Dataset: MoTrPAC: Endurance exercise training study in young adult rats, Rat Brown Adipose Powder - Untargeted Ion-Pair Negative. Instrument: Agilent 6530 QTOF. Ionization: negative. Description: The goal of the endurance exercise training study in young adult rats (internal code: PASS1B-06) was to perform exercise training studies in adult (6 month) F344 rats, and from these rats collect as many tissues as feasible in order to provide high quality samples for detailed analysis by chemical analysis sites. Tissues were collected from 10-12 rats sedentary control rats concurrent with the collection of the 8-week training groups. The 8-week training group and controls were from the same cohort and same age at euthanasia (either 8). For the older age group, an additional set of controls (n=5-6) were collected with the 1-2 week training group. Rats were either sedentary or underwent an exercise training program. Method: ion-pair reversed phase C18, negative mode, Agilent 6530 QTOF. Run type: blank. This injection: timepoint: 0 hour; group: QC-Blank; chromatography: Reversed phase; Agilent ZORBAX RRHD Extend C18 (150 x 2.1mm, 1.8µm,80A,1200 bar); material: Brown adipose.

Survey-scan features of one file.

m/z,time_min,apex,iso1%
399.016,12.84,1.3e3,-
375.004,12.84,1.3e3,-
550.013,12.86,1.8e3,-
592.033,12.86,1.7e3,-
759.052,12.86,1.4e3,-
680.047,12.86,1.3e3,-
471.024,12.88,2.2e3,-
435.019,12.88,1.6e3,-
413.017,12.88,1.4e3,-
795.050,12.88,1.4e3,-
674.041,12.88,1.4e3,-
529.031,12.89,3.9e3,-
423.009,12.89,3.7e3,-
561.027,12.89,3.6e3,-
568.026,12.89,1.7e3,-
419.016,12.89,1.6e3,-
307.001,12.89,1.5e3,-
831.035,12.89,1.4e3,-
431.288,12.91,2.4e3,-
465.015,12.91,2.4e3,-
697.046,12.91,2.3e3,51
400.246,12.91,2.0e3,-
572.020,12.91,1.7e3,-
640.034,12.91,1.5e3,-
590.034,12.91,1.5e3,-
499.313,12.91,1.3e3,-
651.042,12.93,3.5e3,-
617.033,12.93,3.2e3,45
511.025,12.93,3.1e3,-
401.338,12.93,3.1e3,32
610.031,12.93,2.1e3,-
409.009,12.93,1.7e3,-
520.019,12.93,1.5e3,-
530.026,12.93,1.5e3,-
728.045,12.93,1.3e3,-
468.012,12.93,1.3e3,-
633.040,12.94,4.0e3,-
657.034,12.94,3.6e3,-
451.019,12.94,2.5e3,-
427.016,12.94,1.9e3,-
